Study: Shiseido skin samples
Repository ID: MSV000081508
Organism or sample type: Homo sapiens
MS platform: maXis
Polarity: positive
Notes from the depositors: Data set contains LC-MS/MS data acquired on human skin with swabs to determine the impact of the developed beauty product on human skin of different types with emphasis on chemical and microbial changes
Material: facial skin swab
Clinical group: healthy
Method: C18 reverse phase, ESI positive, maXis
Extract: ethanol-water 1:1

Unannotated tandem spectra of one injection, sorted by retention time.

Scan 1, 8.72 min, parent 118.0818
# ++++ (>50%)
118.084
# +++ (15-50%)
118.224

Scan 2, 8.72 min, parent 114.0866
# ++++ (>50%)
114.090
# +++ (15-50%)
114.066
# ++ (4-15%)
114.144

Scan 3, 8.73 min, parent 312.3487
# ++++ (>50%)
121.101
# +++ (15-50%)
254.789, 243.944, 151.987

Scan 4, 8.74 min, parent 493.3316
# ++++ (>50%)
327.251
# +++ (15-50%)
349.235
# ++ (4-15%)
371.115, 350.232, 333.913, 329.264, 328.251, 278.163, 193.124, 158.957, 101.074
# + (<4%)
478.307, 328.086, 255.245

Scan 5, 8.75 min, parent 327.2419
# ++++ (>50%)
261.892
# +++ (15-50%)
311.244, 284.174, 279.908, 263.906, 253.913, 238.884, 238.249, 218.053, 126.872, 99.112
# ++ (4-15%)
222.132

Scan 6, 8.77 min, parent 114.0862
# ++++ (>50%)
83.060

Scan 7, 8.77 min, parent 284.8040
# ++++ (>50%)
279.908
# +++ (15-50%)
267.266, 263.892, 247.245, 243.891, 242.206, 241.186, 239.124, 237.886, 226.885, 223.918, 221.883, 212.871
# ++ (4-15%)
261.891

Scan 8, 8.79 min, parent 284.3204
# ++++ (>50%)
279.909, 256.880
# +++ (15-50%)
262.899, 251.913, 247.879, 235.902, 233.904, 224.245, 215.886, 210.884

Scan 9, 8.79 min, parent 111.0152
# ++++ (>50%)
88.999

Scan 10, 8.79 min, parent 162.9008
# ++++ (>50%)
162.904, 135.970
# +++ (15-50%)
99.860

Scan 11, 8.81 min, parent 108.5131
# ++++ (>50%)
100.507

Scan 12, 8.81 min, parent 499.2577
# ++++ (>50%)
497.382, 497.320, 483.388, 443.177, 423.237, 384.981, 284.818, 200.875
# +++ (15-50%)
497.261, 496.483, 495.170

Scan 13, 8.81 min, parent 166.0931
# ++++ (>50%)
166.095, 124.086
# +++ (15-50%)
148.081, 107.058

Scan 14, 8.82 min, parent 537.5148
# ++++ (>50%)
282.277
# +++ (15-50%)
299.311, 283.280
# ++ (4-15%)
528.992, 505.393, 499.273, 373.092, 365.180, 364.177, 362.831, 327.111, 310.320, 309.119, 300.309, 300.070, 298.275, 293.127, 281.294, 173.096
# + (<4%)
514.322, 477.313, 284.290

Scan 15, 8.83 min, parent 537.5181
# ++++ (>50%)
282.278
# +++ (15-50%)
299.301, 283.283, 281.296
# ++ (4-15%)
454.726, 422.224, 418.799, 301.316, 284.291, 190.898, 133.024
# + (<4%)
535.769, 535.215, 519.502, 478.290, 477.280, 421.231, 299.336, 281.344, 277.186, 276.812, 271.047

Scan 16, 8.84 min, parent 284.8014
# ++++ (>50%)
283.227, 282.857, 281.903, 263.889, 261.894, 256.897, 243.878, 239.153, 80.943
# +++ (15-50%)
239.878, 234.893, 212.877, 210.885

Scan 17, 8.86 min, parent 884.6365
# ++++ (>50%)
227.199
# +++ (15-50%)
882.603, 620.602, 600.183, 568.636, 374.823, 271.228, 229.217, 228.199, 216.062, 175.134, 117.092
# ++ (4-15%)
881.469, 802.023, 637.864, 593.914, 545.319, 450.248, 403.308, 323.202, 280.898, 255.061

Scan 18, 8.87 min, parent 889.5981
# ++++ (>50%)
889.610
# +++ (15-50%)
818.904, 511.328, 492.276, 247.140, 191.900, 149.084
# ++ (4-15%)
884.677, 717.470, 706.452, 681.457, 640.388, 627.951, 586.666, 559.718, 553.400, 484.708, 420.779, 386.731, 255.229, 190.901, 148.102

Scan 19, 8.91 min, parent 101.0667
# ++++ (>50%)
101.070
# ++ (4-15%)
100.122
# + (<4%)
101.255

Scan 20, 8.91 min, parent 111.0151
# ++++ (>50%)
111.018, 100.015, 92.948

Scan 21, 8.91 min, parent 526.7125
# ++++ (>50%)
208.920, 190.903
# +++ (15-50%)
491.654, 360.780, 359.132, 340.138, 306.925, 285.819, 190.938
# ++ (4-15%)
302.824, 250.213, 197.767, 193.073
# + (<4%)
384.290

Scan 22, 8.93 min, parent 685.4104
# ++++ (>50%)
683.817, 491.330, 424.751
# +++ (15-50%)
678.933, 665.475, 665.422, 612.472, 553.421, 539.997, 498.301, 496.265, 459.747, 458.746, 438.959, 331.701, 329.148, 316.752, 300.788, 270.110, 231.178, 191.904, 168.921

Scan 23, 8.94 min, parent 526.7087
# ++++ (>50%)
190.900
# +++ (15-50%)
192.905
# ++ (4-15%)
485.588, 481.097, 470.355, 446.712, 445.782, 243.121, 208.910
# + (<4%)
362.828

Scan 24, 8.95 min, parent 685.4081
# ++++ (>50%)
683.788, 683.344, 682.490, 615.882, 560.515, 532.841, 495.267, 491.281, 473.336, 458.746, 441.331, 433.338, 355.293, 346.953, 309.118, 267.127, 253.165, 249.070, 228.197, 194.127, 190.899, 175.130

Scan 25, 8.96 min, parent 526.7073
# ++++ (>50%)
190.902
# +++ (15-50%)
487.434, 271.227, 208.911
# ++ (4-15%)
524.827, 524.744, 523.591, 517.089, 471.539, 441.182, 386.325, 287.779

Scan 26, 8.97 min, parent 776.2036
# ++++ (>50%)
371.101, 355.069
# +++ (15-50%)
446.119, 445.116, 372.106, 360.030, 359.033, 357.073, 299.062, 297.084, 285.013, 283.033, 281.051, 223.063
# ++ (4-15%)
505.101, 504.117, 429.090, 373.078, 341.019, 301.066, 268.980, 265.018

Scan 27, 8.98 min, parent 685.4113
# ++++ (>50%)
190.902
# +++ (15-50%)
667.499, 665.459, 643.922, 609.662, 595.986, 577.315, 560.531, 552.338, 517.996, 513.145, 458.744, 441.209, 426.904, 380.752, 370.210, 288.853, 284.812, 168.914, 152.077, 147.103, 101.069

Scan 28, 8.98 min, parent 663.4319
# ++++ (>50%)
607.386, 551.332, 495.270, 439.205, 383.146, 327.077
# +++ (15-50%)
603.829, 497.275, 496.911, 496.274, 452.723, 440.194, 437.226, 384.772, 384.139, 307.117, 284.815, 282.818, 252.093, 251.043, 166.058, 137.107

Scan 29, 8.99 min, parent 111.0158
# ++++ (>50%)
92.947

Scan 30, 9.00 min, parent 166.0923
# ++++ (>50%)
166.098, 165.110
# +++ (15-50%)
165.073
# ++ (4-15%)
165.754, 165.621, 165.362, 165.290

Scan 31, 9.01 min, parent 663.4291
# ++++ (>50%)
607.379, 551.338, 496.273
# +++ (15-50%)
661.452, 608.398, 607.416, 552.535, 552.335, 495.262, 484.729, 454.726, 439.203, 424.273, 384.753, 383.254, 383.133, 327.082, 303.220, 251.045, 214.154, 133.089, 122.080

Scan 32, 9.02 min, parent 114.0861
# ++++ (>50%)
114.090
# +++ (15-50%)
114.027, 113.072

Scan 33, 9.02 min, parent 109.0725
# ++++ (>50%)
109.074
# ++ (4-15%)
108.066

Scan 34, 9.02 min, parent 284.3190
# ++++ (>50%)
279.925, 279.900, 266.124, 233.902, 230.868, 225.220, 194.868, 193.158, 153.128
# +++ (15-50%)
246.903

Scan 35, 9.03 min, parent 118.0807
# ++++ (>50%)
118.083
# ++ (4-15%)
100.512

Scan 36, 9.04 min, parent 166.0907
# ++++ (>50%)
149.082, 125.087
# +++ (15-50%)
148.083

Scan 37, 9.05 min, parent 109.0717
# ++++ (>50%)
109.075
# +++ (15-50%)
108.522

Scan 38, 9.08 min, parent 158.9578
# ++++ (>50%)
123.113
# +++ (15-50%)
108.609

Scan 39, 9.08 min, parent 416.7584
# ++++ (>50%)
80.946
# +++ (15-50%)
397.167, 257.080, 215.149, 192.033, 190.903
# ++ (4-15%)
348.250, 268.868, 249.155, 235.030, 192.087, 191.010

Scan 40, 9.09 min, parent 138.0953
# ++++ (>50%)
114.422

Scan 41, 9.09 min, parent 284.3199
# ++++ (>50%)
279.905, 261.898, 233.900
# +++ (15-50%)
262.894, 256.885, 251.912, 243.886, 242.003, 240.197, 238.884, 228.893, 217.864, 176.866, 124.085

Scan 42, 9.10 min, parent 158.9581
# ++++ (>50%)
90.975

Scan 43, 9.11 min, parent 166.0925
# ++++ (>50%)
149.074, 148.088, 147.088, 125.083, 124.096, 124.078, 121.083, 120.067
# +++ (15-50%)
150.061

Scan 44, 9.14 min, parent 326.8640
# ++++ (>50%)
158.963, 90.977
# +++ (15-50%)
325.278, 307.844, 279.902, 263.886, 258.878
# ++ (4-15%)
296.005, 277.161, 243.919, 140.075

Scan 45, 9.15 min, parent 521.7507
# ++++ (>50%)
190.898
# +++ (15-50%)
263.169, 208.911, 191.900
# ++ (4-15%)
500.871, 477.709, 458.748, 448.152, 444.329, 358.197, 352.925, 346.788, 323.225, 308.853, 297.232, 292.824, 222.837, 218.928, 188.906
# + (<4%)
382.417, 273.717

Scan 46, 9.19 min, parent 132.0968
# ++++ (>50%)
86.095
# +++ (15-50%)
114.954, 97.010, 87.099
# ++ (4-15%)
111.018

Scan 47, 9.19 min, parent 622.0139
# ++++ (>50%)
540.002, 331.956, 284.911, 183.955
# +++ (15-50%)
579.323, 566.577, 540.729, 537.035, 454.088, 453.365, 395.970, 393.974, 311.944, 290.933, 290.829, 289.948, 271.991, 246.918, 233.109, 227.922, 212.946, 174.026

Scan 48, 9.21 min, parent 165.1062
# ++++ (>50%)
149.067, 148.090

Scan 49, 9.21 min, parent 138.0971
# ++++ (>50%)
138.102, 137.104
# +++ (15-50%)
138.125, 138.056, 137.075, 137.018

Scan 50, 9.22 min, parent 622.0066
# ++++ (>50%)
545.382, 540.001, 456.931, 452.201, 269.939, 265.938, 201.014, 191.960, 162.905
# +++ (15-50%)
601.486, 558.005, 477.990, 477.937, 452.818, 351.966, 289.205, 288.969, 258.888, 248.974, 248.922, 211.092, 122.068

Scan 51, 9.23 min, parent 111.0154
# ++++ (>50%)
111.019, 98.959, 85.039
# +++ (15-50%)
91.011

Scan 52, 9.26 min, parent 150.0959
# ++++ (>50%)
133.077, 127.962
# +++ (15-50%)
82.900

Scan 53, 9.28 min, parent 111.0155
# ++++ (>50%)
109.017, 88.005
# +++ (15-50%)
91.888

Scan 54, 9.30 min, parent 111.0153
# ++++ (>50%)
111.017, 93.041, 88.001

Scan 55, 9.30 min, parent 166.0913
# ++++ (>50%)
148.086, 138.059, 124.092
# +++ (15-50%)
139.112, 125.075, 124.034, 95.059

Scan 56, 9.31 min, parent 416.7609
# ++++ (>50%)
82.946, 80.947
# +++ (15-50%)
415.184, 414.324, 414.216, 396.437, 393.988, 391.929, 371.244, 354.953, 299.121, 251.974
# ++ (4-15%)
415.006, 268.302

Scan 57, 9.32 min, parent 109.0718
# ++++ (>50%)
109.074
# +++ (15-50%)
108.518

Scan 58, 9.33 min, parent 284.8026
# ++++ (>50%)
283.273, 279.908, 262.892, 251.900, 232.125, 220.866, 202.868, 140.082, 80.947
# +++ (15-50%)
280.293, 280.130, 261.889, 243.303, 242.236, 241.133, 229.900, 140.063, 81.047

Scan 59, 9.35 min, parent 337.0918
# ++++ (>50%)
335.289, 335.265, 316.980, 297.103, 269.851, 242.893, 231.897, 109.025, 80.945
# ++ (4-15%)
335.193

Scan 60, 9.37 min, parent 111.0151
# ++++ (>50%)
98.957, 97.008, 92.944

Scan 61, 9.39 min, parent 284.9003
# ++++ (>50%)
281.904, 279.912, 182.980
# +++ (15-50%)
283.136, 259.903, 244.056, 228.889, 225.160, 215.881, 211.093, 192.870, 135.973, 80.983

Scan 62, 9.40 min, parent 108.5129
# ++++ (>50%)
108.083, 108.052, 108.035

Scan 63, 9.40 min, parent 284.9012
# ++++ (>50%)
280.900, 279.898, 269.918, 261.901, 240.871, 140.072, 118.085
# +++ (15-50%)
283.115, 259.905, 256.881, 228.890, 215.890, 162.062
